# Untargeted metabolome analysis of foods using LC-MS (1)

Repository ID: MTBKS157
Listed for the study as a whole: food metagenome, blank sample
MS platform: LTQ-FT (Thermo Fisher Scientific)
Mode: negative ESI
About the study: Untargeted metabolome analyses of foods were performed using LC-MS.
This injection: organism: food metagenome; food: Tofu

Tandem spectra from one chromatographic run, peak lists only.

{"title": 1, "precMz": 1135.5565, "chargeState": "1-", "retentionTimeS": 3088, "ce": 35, "data": {"527.2959": 18,"755.3268": 14,"773.4186": 25,"774.5437": 12,"775.5162": 33,"792.8304": 12,"809.6670": 17,"910.3960": 50,"928.3649": 12,"948.0669": 55,"955.6650": 52,"959.4263": 18,"971.5123": 11,"972.5243": 29,"973.6914": 100,"979.2117": 12,"981.1836": 26,"1073.8003": 28,"1090.5264": 15,"1091.3351": 17,"1116.5785": 89,"1117.6578": 46}}

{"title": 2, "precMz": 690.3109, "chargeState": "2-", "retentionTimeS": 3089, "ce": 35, "data": {"210.2039": 2,"462.4504": 4,"557.5099": 4,"607.5388": 3,"629.4986": 2,"643.9357": 5,"645.5524": 14,"646.5444": 23,"647.4547": 3,"651.7792": 7,"657.1417": 6,"667.0714": 100,"667.8727": 21,"669.3268": 55,"671.6058": 3,"672.4638": 7,"674.1118": 3,"1215.6488": 6,"1261.5507": 4,"1334.8601": 14,"1335.5701": 56,"1336.2775": 2}}

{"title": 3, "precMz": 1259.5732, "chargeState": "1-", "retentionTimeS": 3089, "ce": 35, "data": {"809.7035": 43,"811.3222": 49,"835.4973": 33,"880.4067": 74,"886.3022": 34,"887.3444": 63,"909.3687": 46,"953.5898": 59,"955.1575": 33,"963.8029": 76,"971.5544": 85,"997.5605": 100,"1043.1184": 38,"1065.0690": 28,"1079.4341": 28,"1097.6191": 56,"1106.7844": 26,"1179.3298": 26,"1183.4677": 45,"1226.8280": 35,"1240.9017": 29,"1241.5128": 62}}

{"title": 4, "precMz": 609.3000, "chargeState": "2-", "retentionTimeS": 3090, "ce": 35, "data": {"266.1034": 2,"409.0416": 3,"410.0248": 6,"411.0173": 3,"413.0605": 3,"414.9534": 2,"528.4966": 6,"547.8846": 5,"549.1163": 5,"573.1375": 3,"578.6646": 3,"590.3076": 3,"591.2689": 3,"747.5977": 2,"765.6422": 2,"905.5709": 3,"911.6712": 7,"923.6081": 3,"1039.5894": 9,"1040.4458": 3,"1057.5981": 100,"1058.5563": 38}}

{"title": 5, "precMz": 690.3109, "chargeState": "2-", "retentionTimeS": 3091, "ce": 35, "data": {"455.3679": 3,"481.4721": 3,"585.8778": 2,"610.0460": 3,"624.4155": 2,"637.3640": 4,"643.2850": 5,"645.4922": 20,"646.4284": 32,"653.7238": 4,"654.3945": 6,"660.1772": 10,"667.1902": 100,"669.3517": 44,"670.8571": 3,"672.2726": 7,"681.6678": 3,"1275.9205": 4,"1333.8420": 8,"1334.8168": 13,"1335.6459": 53}}

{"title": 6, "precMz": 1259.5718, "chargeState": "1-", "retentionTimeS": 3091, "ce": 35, "data": {"487.4865": 13,"584.3325": 16,"645.5588": 14,"665.2416": 15,"672.4152": 34,"843.6542": 19,"855.8170": 18,"887.2437": 26,"954.1127": 42,"971.4725": 100,"997.5507": 32,"1061.5715": 18,"1094.5533": 64,"1096.7322": 41,"1097.5323": 62,"1105.8274": 21,"1106.7897": 28,"1156.5181": 14,"1183.1111": 13,"1199.2095": 16,"1199.9680": 15,"1241.5066": 14}}

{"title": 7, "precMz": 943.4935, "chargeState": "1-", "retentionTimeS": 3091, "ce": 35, "data": {"425.5031": 3,"457.4619": 2,"473.5209": 5,"569.0884": 3,"573.5280": 3,"585.5439": 11,"587.4875": 5,"605.4172": 34,"673.5883": 10,"701.5712": 9,"719.4308": 16,"737.4385": 3,"745.4586": 5,"763.4366": 100,"764.0750": 4,"781.6251": 6,"881.6284": 3}}

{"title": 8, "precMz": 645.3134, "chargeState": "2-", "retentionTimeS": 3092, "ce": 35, "data": {"543.3832": 2,"615.4577": 39,"624.4771": 100,"1087.5911": 4,"1231.4899": 4}}

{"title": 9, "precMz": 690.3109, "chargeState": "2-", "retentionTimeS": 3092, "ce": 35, "data": {"598.3650": 2,"616.6185": 3,"637.3172": 3,"645.4260": 24,"646.4361": 24,"647.3611": 3,"660.3680": 3,"667.1931": 100,"668.0862": 8,"669.2789": 11,"1275.7491": 3,"1335.5895": 45,"1336.6418": 9}}

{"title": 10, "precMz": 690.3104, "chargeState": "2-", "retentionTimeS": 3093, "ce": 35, "data": {"539.7014": 2,"637.3466": 7,"645.4902": 19,"646.3737": 46,"660.3626": 2,"667.1937": 100,"667.8386": 5,"669.2352": 10,"671.2165": 6,"1215.5779": 3,"1275.7211": 5,"1335.6876": 88}}

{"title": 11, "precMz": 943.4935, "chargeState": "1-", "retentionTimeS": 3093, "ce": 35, "data": {"425.2559": 2,"453.3439": 5,"473.4281": 8,"513.5419": 2,"543.4559": 4,"585.5223": 7,"587.1581": 2,"603.3428": 3,"605.5505": 28,"673.5250": 12,"701.5433": 5,"719.5524": 18,"737.4725": 3,"763.5161": 100,"781.5175": 12,"881.5692": 2,"899.5408": 4}}

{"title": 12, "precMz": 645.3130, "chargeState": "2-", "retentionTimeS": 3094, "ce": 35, "data": {"615.3806": 42,"616.0234": 7,"624.4046": 100,"625.0612": 21,"1087.3945": 4,"1231.6266": 4}}

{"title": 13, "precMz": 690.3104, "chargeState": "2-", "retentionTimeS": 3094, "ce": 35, "data": {"607.4157": 4,"616.6546": 3,"637.2154": 5,"645.3719": 16,"646.3544": 34,"646.9836": 5,"667.2703": 100,"667.9692": 5,"669.3565": 7,"670.0372": 4,"1275.5165": 6,"1335.5638": 66,"1336.6647": 7}}

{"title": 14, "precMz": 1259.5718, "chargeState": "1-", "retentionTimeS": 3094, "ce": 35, "data": {"431.2530": 17,"809.4955": 30,"817.4938": 7,"819.5907": 24,"835.4744": 16,"880.4170": 9,"887.3900": 45,"894.7327": 17,"899.3380": 9,"910.5521": 14,"971.4949": 100,"1061.4767": 38,"1096.9315": 8,"1097.8496": 16,"1108.5555": 16,"1114.5073": 12,"1157.8157": 8,"1183.5704": 14,"1197.4351": 8,"1239.8901": 19,"1240.8826": 17,"1241.5009": 86}}

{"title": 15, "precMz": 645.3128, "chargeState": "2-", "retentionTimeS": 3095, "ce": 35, "data": {"543.3605": 2,"564.3146": 2,"615.5487": 38,"624.4581": 100,"1087.5730": 5,"1231.5836": 3}}

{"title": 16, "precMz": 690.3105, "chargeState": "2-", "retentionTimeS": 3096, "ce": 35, "data": {"598.5625": 2,"607.3049": 5,"637.3544": 6,"645.3534": 7,"646.3553": 41,"647.0146": 5,"667.2517": 100,"668.2221": 3,"669.3303": 5,"1215.4276": 3,"1275.5785": 6,"1335.5049": 58,"1336.6351": 8}}

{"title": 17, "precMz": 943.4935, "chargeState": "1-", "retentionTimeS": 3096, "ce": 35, "data": {"425.2204": 3,"453.2985": 5,"471.3678": 7,"473.3709": 21,"543.6474": 5,"557.5243": 2,"569.2941": 2,"573.3227": 2,"585.4458": 9,"587.5200": 3,"603.2303": 4,"605.5121": 43,"671.5362": 2,"673.5615": 16,"701.4361": 5,"719.3691": 12,"737.4152": 5,"763.4857": 100,"781.5444": 10,"881.5402": 4}}

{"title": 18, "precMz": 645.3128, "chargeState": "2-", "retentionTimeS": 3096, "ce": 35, "data": {"543.5099": 2,"564.6728": 2,"615.5506": 41,"624.5897": 100,"625.5038": 3,"1087.5862": 3,"1231.5553": 2}}

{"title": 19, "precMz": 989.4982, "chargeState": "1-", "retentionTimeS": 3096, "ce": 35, "data": {"407.7851": 8,"441.5319": 12,"469.4926": 7,"471.5621": 12,"487.4699": 10,"489.5431": 26,"499.3276": 8,"557.4948": 100,"585.3789": 13,"587.4740": 9,"618.7188": 6,"627.6377": 7,"629.5280": 29,"647.5355": 20,"765.4719": 20,"780.3541": 14,"785.6111": 7,"809.6072": 20,"827.4381": 51,"927.5790": 45,"970.2969": 15,"971.3029": 41}}

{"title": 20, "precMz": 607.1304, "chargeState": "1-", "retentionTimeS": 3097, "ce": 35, "data": {"193.0038": 40,"197.0592": 26,"202.1219": 8,"214.8952": 7,"217.1777": 10,"233.0970": 12,"237.1583": 19,"261.0589": 57,"265.1396": 62,"291.1363": 8,"304.9503": 6,"309.0476": 47,"349.0721": 8,"353.0624": 14,"364.9326": 25,"369.0600": 12,"371.1028": 19,"409.0013": 91,"413.0435": 100,"431.1167": 82,"502.9632": 8,"547.0242": 99}}

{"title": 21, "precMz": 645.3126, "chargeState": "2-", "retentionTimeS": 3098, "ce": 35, "data": {"564.4295": 2,"615.5551": 42,"624.5835": 100,"625.4641": 2,"1087.5583": 4,"1231.5779": 3}}

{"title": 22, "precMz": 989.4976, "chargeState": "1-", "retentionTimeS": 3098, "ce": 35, "data": {"469.3569": 15,"481.3359": 4,"482.4138": 6,"487.4737": 10,"489.4193": 23,"503.2629": 7,"557.5243": 98,"629.4326": 50,"645.3468": 13,"647.5134": 58,"663.5714": 5,"671.4128": 5,"715.3147": 7,"721.3334": 5,"765.5260": 38,"783.5693": 5,"827.5616": 100,"909.1782": 5,"911.5161": 4,"927.5117": 34,"943.2976": 6,"971.4508": 75}}

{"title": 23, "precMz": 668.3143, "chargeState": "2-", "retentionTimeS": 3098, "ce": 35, "data": {"258.5822": 4,"491.2962": 24,"492.2498": 7,"509.3804": 6,"519.8254": 4,"549.5378": 3,"594.1473": 4,"595.5215": 9,"596.3995": 4,"598.7432": 6,"607.0604": 6,"607.9013": 5,"632.0890": 4,"635.2857": 5,"637.7112": 18,"644.3612": 6,"645.3795": 100,"646.5848": 70,"647.2935": 17,"649.2368": 14,"650.2806": 7,"1275.9384": 4}}

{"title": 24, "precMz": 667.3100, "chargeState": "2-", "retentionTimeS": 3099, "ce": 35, "data": {"429.4364": 11,"443.3007": 26,"447.0391": 20,"491.0267": 20,"491.6400": 13,"505.2740": 24,"513.3984": 14,"607.2747": 34,"617.4184": 16,"619.1064": 18,"621.4698": 17,"623.5701": 25,"630.6006": 16,"631.2764": 16,"635.5283": 13,"637.0349": 26,"645.4744": 75,"646.4435": 100,"647.3362": 11,"649.2313": 55,"1215.9911": 11,"1275.6411": 14}}

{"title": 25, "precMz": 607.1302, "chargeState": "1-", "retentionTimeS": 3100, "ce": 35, "data": {"175.0717": 6,"193.1168": 34,"197.0454": 26,"202.0326": 7,"214.9406": 6,"217.1179": 16,"233.0805": 15,"237.1082": 15,"261.1618": 62,"265.1445": 62,"305.1317": 9,"309.0167": 58,"349.1773": 11,"353.1181": 16,"364.9028": 21,"369.0568": 11,"371.0981": 14,"408.9741": 100,"412.9094": 80,"431.1587": 79,"503.0040": 10,"546.9417": 87}}

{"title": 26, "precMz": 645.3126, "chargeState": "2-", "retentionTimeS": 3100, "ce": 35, "data": {"543.3001": 2,"615.5944": 43,"624.5871": 100,"625.5106": 4,"1087.5422": 3,"1231.6134": 2}}

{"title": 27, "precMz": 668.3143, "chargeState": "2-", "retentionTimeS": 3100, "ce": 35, "data": {"444.2000": 4,"492.3741": 6,"505.0950": 3,"590.0484": 4,"599.1605": 5,"607.2703": 6,"630.0527": 4,"631.9240": 14,"635.3907": 8,"636.3435": 4,"637.4402": 12,"638.5241": 4,"645.2554": 100,"646.1277": 52,"646.9103": 31,"647.7944": 6,"649.7021": 12,"650.3983": 5,"958.1663": 5,"1090.0490": 7,"1231.6573": 9,"1276.5322": 6}}

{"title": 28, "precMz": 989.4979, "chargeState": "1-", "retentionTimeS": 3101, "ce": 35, "data": {"411.4681": 5,"441.1580": 6,"469.3109": 16,"487.3131": 22,"489.3698": 31,"499.2685": 5,"557.5319": 100,"603.6205": 5,"629.2474": 41,"646.3738": 10,"647.4639": 69,"665.4667": 9,"751.6859": 4,"765.5892": 19,"782.3165": 3,"783.4819": 9,"827.4285": 78,"908.6207": 4,"927.4427": 41,"942.5577": 4,"971.3450": 62,"972.3425": 6}}

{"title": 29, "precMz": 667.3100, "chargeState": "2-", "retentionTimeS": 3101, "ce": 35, "data": {"315.4092": 8,"329.3601": 15,"368.7844": 10,"387.2726": 9,"394.9708": 21,"443.2809": 23,"491.4041": 29,"505.3755": 17,"586.9728": 11,"607.1199": 12,"616.4382": 28,"623.3091": 16,"628.7827": 15,"631.2344": 20,"637.1969": 33,"644.1735": 19,"645.4553": 24,"646.4114": 100,"649.2524": 59,"650.4816": 10,"882.6083": 10,"1275.8269": 12}}

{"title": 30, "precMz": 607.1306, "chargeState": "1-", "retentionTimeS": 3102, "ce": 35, "data": {"174.9996": 5,"193.0501": 44,"197.0716": 32,"202.1025": 8,"217.0845": 17,"233.0129": 19,"237.1880": 23,"261.1216": 58,"265.0761": 68,"291.2105": 7,"305.0697": 12,"309.0333": 61,"349.0191": 9,"353.1649": 21,"365.0388": 27,"368.9887": 19,"371.1283": 18,"408.9771": 97,"412.9339": 100,"431.1508": 98,"503.1132": 11,"546.9960": 96}}

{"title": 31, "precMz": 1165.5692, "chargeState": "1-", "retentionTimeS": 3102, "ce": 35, "data": {"667.4879": 19,"827.2574": 11,"839.7761": 26,"855.3839": 57,"869.3893": 8,"1002.5358": 7,"1084.2712": 33,"1103.4958": 12,"1105.6345": 15,"1120.3925": 51,"1134.6495": 27,"1135.4984": 23,"1144.6569": 100,"1145.4374": 5,"1147.6821": 61}}

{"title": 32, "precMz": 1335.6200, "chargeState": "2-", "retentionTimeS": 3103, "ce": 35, "data": {"719.5236": 8,"763.4603": 8,"835.6206": 5,"863.5306": 5,"877.4714": 8,"881.5531": 11,"925.5364": 16,"949.4336": 5,"967.4441": 27,"991.4237": 6,"1009.5577": 15,"1025.4653": 21,"1027.4874": 15,"1043.6274": 13,"1171.5260": 52,"1189.6064": 100,"1231.4849": 21,"1275.5161": 43,"1293.0725": 5,"1293.6990": 69,"1317.4407": 38,"1972.6429": 33}}

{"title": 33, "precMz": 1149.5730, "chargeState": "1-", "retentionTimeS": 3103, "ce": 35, "data": {"353.1724": 24,"473.4014": 12,"525.2905": 12,"655.4659": 13,"720.0613": 22,"765.8002": 25,"789.3921": 11,"823.2323": 14,"860.1985": 18,"920.6951": 7,"927.2843": 19,"968.0493": 43,"973.7297": 8,"987.4657": 100,"1063.2123": 68,"1063.9137": 11,"1105.8749": 19,"1129.6875": 29,"1131.5691": 41}}

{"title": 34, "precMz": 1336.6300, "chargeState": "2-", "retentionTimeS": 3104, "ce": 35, "data": {"881.5559": 15,"925.4563": 14,"967.5302": 33,"1009.5120": 20,"1025.5797": 23,"1027.5540": 16,"1043.4944": 23,"1171.5193": 62,"1172.5505": 22,"1189.5736": 100,"1190.5802": 50,"1231.4612": 28,"1232.6118": 11,"1273.4543": 13,"1275.5667": 45,"1276.7087": 14,"1291.6754": 12,"1293.5385": 87,"1294.5552": 32,"1317.4896": 45,"1318.5129": 16,"1994.4640": 46}}

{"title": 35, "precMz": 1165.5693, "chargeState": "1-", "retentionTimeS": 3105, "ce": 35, "data": {"477.3923": 14,"835.6257": 19,"857.4919": 18,"922.5076": 21,"1003.0586": 22,"1107.4501": 5,"1117.7427": 12,"1144.4241": 100,"1145.6600": 17}}

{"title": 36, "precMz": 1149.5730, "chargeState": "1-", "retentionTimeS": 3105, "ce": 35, "data": {"336.9576": 13,"346.1703": 11,"473.3881": 48,"633.4762": 14,"719.3951": 29,"720.6456": 12,"763.7881": 11,"815.9543": 11,"869.4598": 12,"873.7172": 27,"905.7952": 15,"973.7408": 13,"987.5540": 46,"1044.1447": 72,"1045.5261": 24,"1070.6267": 56,"1088.6904": 28,"1104.3539": 9,"1130.6149": 100}}

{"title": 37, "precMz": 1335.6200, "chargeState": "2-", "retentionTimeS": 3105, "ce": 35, "data": {"605.6417": 6,"835.5634": 8,"881.4569": 13,"907.5251": 7,"925.5044": 19,"949.5654": 10,"967.4838": 37,"991.5110": 6,"1009.6310": 15,"1025.5322": 21,"1027.5789": 15,"1043.5057": 25,"1061.6417": 5,"1171.5073": 61,"1189.0076": 8,"1189.6543": 100,"1207.6134": 5,"1231.5165": 23,"1273.4819": 5,"1275.5903": 31,"1293.6843": 88,"1317.4650": 51}}

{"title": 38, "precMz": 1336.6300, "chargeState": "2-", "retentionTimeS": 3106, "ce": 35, "data": {"881.4910": 13,"925.5470": 12,"967.5304": 26,"991.3561": 9,"1009.4381": 22,"1025.5011": 23,"1026.6172": 11,"1027.5071": 19,"1043.5298": 17,"1171.5544": 55,"1172.5999": 20,"1189.5261": 100,"1190.5613": 38,"1231.5144": 37,"1232.5022": 14,"1275.5287": 36,"1276.6287": 10,"1291.5393": 10,"1293.6360": 92,"1294.6892": 41,"1317.5212": 48,"1318.6082": 15}}

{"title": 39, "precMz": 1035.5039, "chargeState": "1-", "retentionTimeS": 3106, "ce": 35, "data": {"491.0435": 83,"649.4004": 49,"675.9507": 83,"709.2415": 47,"844.5682": 31,"872.6852": 22,"975.7889": 12,"989.1909": 54,"990.1250": 75,"1015.5352": 100,"1017.3604": 47}}

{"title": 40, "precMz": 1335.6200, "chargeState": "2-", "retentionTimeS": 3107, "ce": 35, "data": {"749.5804": 4,"763.5531": 7,"767.6582": 4,"863.4919": 5,"877.5321": 7,"881.5554": 9,"925.5675": 14,"967.5767": 25,"991.3053": 5,"1009.5966": 11,"1025.5831": 18,"1027.5651": 19,"1043.5066": 17,"1147.4482": 5,"1153.5979": 4,"1171.5549": 51,"1189.5232": 100,"1207.5942": 4,"1231.4802": 19,"1275.5623": 33,"1293.5831": 68,"1317.3915": 41}}

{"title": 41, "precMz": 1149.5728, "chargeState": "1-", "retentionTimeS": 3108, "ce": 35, "data": {"569.4886": 33,"721.4280": 34,"781.6199": 53,"825.6194": 17,"882.3296": 67,"943.8564": 51,"945.6987": 69,"968.3179": 32,"987.5552": 100,"1027.6475": 22,"1049.6344": 69,"1088.3494": 17,"1105.4072": 99}}

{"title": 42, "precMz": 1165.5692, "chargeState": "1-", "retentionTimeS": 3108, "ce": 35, "data": {"806.5258": 22,"822.1260": 63,"853.3964": 31,"863.7605": 32,"980.5941": 13,"991.7544": 12,"1103.6970": 24,"1117.2734": 17,"1124.3269": 100,"1144.6929": 27,"1145.4657": 27,"1147.7832": 77}}

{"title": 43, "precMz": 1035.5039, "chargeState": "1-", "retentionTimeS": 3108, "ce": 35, "data": {"855.6201": 40,"893.6051": 45,"959.8009": 100,"1015.5728": 74}}

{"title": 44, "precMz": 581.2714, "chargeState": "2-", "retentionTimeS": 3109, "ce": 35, "data": {"558.3163": 100}}

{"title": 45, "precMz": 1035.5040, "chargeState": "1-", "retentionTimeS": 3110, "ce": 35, "data": {"318.1324": 31,"649.3785": 64,"829.0280": 19,"929.8463": 47,"953.6395": 53,"989.4595": 59,"999.6620": 100,"1015.5471": 70}}

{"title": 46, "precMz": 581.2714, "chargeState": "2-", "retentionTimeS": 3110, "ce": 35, "data": {"558.3072": 100}}

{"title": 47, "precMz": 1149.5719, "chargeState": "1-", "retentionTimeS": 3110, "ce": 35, "data": {"518.5592": 24,"649.4861": 8,"750.2684": 19,"860.8663": 7,"879.7086": 5,"897.4138": 41,"927.4208": 20,"947.3405": 24,"969.4088": 8,"970.5227": 9,"987.3020": 47,"988.7091": 19,"989.4083": 27,"990.7200": 8,"997.1047": 24,"1064.7361": 5,"1103.8546": 11,"1121.5282": 17,"1123.5837": 15,"1128.1587": 18,"1132.3870": 100}}

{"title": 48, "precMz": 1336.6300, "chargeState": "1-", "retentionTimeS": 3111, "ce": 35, "data": {"881.5468": 15,"925.4928": 13,"967.5167": 34,"968.6270": 11,"1009.4879": 23,"1025.5466": 18,"1026.5026": 7,"1027.5502": 18,"1043.5365": 15,"1171.5762": 57,"1172.6702": 17,"1189.5248": 100,"1190.6106": 33,"1231.4797": 25,"1232.4666": 12,"1273.5090": 9,"1275.5420": 33,"1276.5974": 9,"1293.5815": 86,"1294.6276": 28,"1317.4863": 42,"1318.5869": 14}}

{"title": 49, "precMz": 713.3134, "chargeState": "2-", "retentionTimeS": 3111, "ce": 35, "data": {"256.2065": 27,"370.9535": 24,"545.3914": 18,"567.3642": 44,"608.8301": 79,"621.0796": 46,"647.0984": 35,"647.9971": 19,"661.5698": 26,"669.1328": 26,"671.1115": 27,"676.7247": 22,"681.0391": 52,"688.9792": 24,"690.0806": 79,"694.8694": 100,"1175.1731": 31,"1276.3097": 28,"1335.5529": 26,"1336.6027": 48,"1337.7123": 17,"1380.0314": 31}}

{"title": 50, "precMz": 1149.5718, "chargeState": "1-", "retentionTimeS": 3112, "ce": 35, "data": {"486.4141": 22,"492.0721": 16,"542.2148": 20,"719.6929": 35,"736.4076": 11,"765.2718": 37,"853.6195": 19,"944.5823": 20,"954.5460": 13,"987.5138": 100,"988.4797": 54,"1030.6879": 40,"1084.0752": 28,"1087.7695": 23,"1088.6865": 9,"1109.6938": 24,"1117.5564": 5,"1119.5421": 30,"1120.4036": 11,"1131.6163": 34,"1132.5122": 4}}

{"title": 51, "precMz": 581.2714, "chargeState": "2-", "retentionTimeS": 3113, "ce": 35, "data": {"558.3737": 100}}

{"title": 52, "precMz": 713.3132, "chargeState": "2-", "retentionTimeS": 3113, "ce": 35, "data": {"250.4466": 22,"368.2822": 19,"409.5031": 22,"426.2144": 39,"443.0975": 19,"505.2601": 18,"551.5952": 34,"625.2371": 35,"661.4636": 29,"667.5612": 41,"669.2562": 100,"670.3504": 63,"677.0521": 19,"681.1240": 23,"689.4993": 35,"690.2067": 45,"691.1988": 31,"694.3370": 18,"941.5001": 18,"1274.1002": 18,"1276.3955": 19,"1336.1241": 39}}

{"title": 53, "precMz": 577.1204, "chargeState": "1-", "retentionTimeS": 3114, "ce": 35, "data": {"167.0039": 15,"193.1259": 41,"207.1611": 17,"215.0025": 11,"217.0166": 15,"233.0546": 13,"235.1361": 45,"261.0508": 71,"279.0376": 50,"305.1105": 6,"323.0475": 14,"339.0082": 15,"341.1592": 12,"349.0487": 7,"364.8456": 22,"382.9935": 93,"401.0737": 98,"408.8882": 100,"433.2992": 7,"472.9471": 8,"516.9504": 84,"533.2282": 7}}

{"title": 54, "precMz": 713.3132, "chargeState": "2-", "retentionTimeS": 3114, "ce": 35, "data": {"411.5947": 20,"496.2197": 19,"525.4168": 23,"551.6487": 18,"610.1406": 21,"625.5300": 22,"637.2400": 24,"646.1043": 18,"650.2267": 25,"667.5963": 100,"669.1885": 28,"670.1797": 73,"672.2211": 28,"677.1171": 37,"678.1628": 28,"689.8762": 30,"694.6359": 33,"696.4044": 27,"704.7319": 31,"992.4116": 30,"1295.5186": 20,"1381.6776": 19}}

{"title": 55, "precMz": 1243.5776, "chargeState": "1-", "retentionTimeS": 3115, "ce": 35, "data": {"439.4537": 5,"451.3487": 4,"471.3693": 9,"483.2288": 2,"539.5219": 5,"747.5275": 23,"755.3962": 2,"765.5353": 5,"791.5726": 4,"893.5266": 45,"899.5038": 7,"911.4792": 2,"917.4824": 51,"935.5598": 3,"937.4208": 7,"955.6139": 100,"981.5829": 77,"1079.3281": 2,"1081.5728": 26,"1097.4658": 19,"1225.4099": 66,"1226.0593": 2}}

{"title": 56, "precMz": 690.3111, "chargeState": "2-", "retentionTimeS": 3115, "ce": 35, "data": {"598.3054": 3,"607.4774": 4,"616.2930": 3,"637.2417": 12,"646.3889": 64,"667.2357": 96,"669.4675": 3,"1215.6897": 3,"1275.6166": 8,"1335.5624": 100}}

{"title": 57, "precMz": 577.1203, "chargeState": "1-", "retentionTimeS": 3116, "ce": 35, "data": {"167.0200": 8,"193.1166": 36,"202.0261": 9,"207.1401": 18,"214.9045": 7,"217.1156": 16,"233.0409": 10,"235.1111": 37,"261.1794": 52,"279.0526": 49,"305.1543": 13,"323.0789": 15,"338.8248": 19,"341.1080": 13,"349.2045": 7,"364.9331": 24,"383.0286": 100,"401.1509": 100,"409.0412": 99,"472.9327": 12,"516.9698": 95,"533.4302": 7}}

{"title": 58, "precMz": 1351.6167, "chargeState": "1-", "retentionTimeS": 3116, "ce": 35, "data": {"749.6554": 5,"817.3983": 5,"835.4993": 9,"877.4784": 8,"881.3590": 6,"907.4307": 5,"925.5179": 9,"949.4764": 11,"967.4470": 18,"991.3425": 4,"1009.5836": 4,"1025.5424": 10,"1043.5612": 15,"1186.9438": 5,"1187.6292": 32,"1189.5508": 6,"1205.5234": 100,"1247.4993": 46,"1273.5214": 4,"1291.6488": 61,"1309.5688": 91,"1333.4333": 20}}

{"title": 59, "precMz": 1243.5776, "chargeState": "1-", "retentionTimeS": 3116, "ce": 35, "data": {"471.5189": 7,"629.5323": 5,"747.3916": 21,"748.5604": 6,"765.4903": 4,"893.4857": 48,"894.5591": 14,"899.4542": 8,"900.4807": 5,"917.4928": 44,"918.5084": 17,"937.2871": 12,"955.5132": 100,"956.6335": 45,"981.5612": 60,"982.5162": 24,"1081.3977": 37,"1082.5448": 18,"1097.5845": 9,"1098.6611": 7,"1225.5356": 74,"1226.5470": 25}}

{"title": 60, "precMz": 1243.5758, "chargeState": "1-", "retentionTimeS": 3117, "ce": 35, "data": {"421.4057": 3,"451.4839": 4,"471.4652": 10,"629.4710": 2,"747.5345": 28,"765.3181": 6,"809.4891": 2,"893.4941": 38,"899.4282": 12,"917.4403": 41,"937.3894": 8,"955.6119": 100,"981.6204": 74,"1063.5330": 2,"1079.5850": 3,"1081.5143": 43,"1097.4984": 12,"1201.9006": 2,"1225.5496": 76}}

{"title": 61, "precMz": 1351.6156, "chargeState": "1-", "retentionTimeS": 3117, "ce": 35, "data": {"673.5238": 4,"749.3480": 4,"791.5477": 4,"817.5066": 4,"835.5601": 7,"877.3319": 5,"881.4910": 5,"925.4834": 12,"949.4180": 15,"967.3939": 20,"991.2396": 4,"1009.5461": 5,"1025.4830": 12,"1043.5415": 13,"1187.6321": 35,"1189.4913": 5,"1205.5212": 100,"1247.5688": 39,"1291.5387": 69,"1309.1138": 10,"1309.7332": 85,"1333.6055": 20}}

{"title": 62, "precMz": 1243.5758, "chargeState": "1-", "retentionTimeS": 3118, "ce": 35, "data": {"471.5106": 8,"539.6208": 3,"747.4447": 25,"748.5065": 6,"809.5939": 3,"893.4443": 38,"894.4596": 16,"899.4390": 6,"900.4425": 3,"917.4932": 54,"918.5604": 19,"937.3859": 7,"955.5125": 100,"956.5665": 37,"981.5337": 49,"982.5723": 24,"1079.4613": 3,"1081.5236": 28,"1082.6002": 11,"1097.5927": 13,"1225.5723": 59,"1226.6042": 29}}

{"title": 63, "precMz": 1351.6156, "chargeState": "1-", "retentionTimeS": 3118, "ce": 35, "data": {"835.4932": 7,"877.5306": 13,"881.5050": 7,"925.3641": 8,"949.4012": 13,"967.4359": 18,"991.4122": 8,"1009.5167": 10,"1025.4984": 8,"1043.4617": 15,"1044.5945": 9,"1187.5568": 36,"1188.5422": 12,"1205.5619": 84,"1206.6069": 26,"1247.5483": 36,"1248.5625": 9,"1291.5205": 48,"1292.6681": 17,"1309.5583": 100,"1310.6567": 27,"1333.4425": 25}}
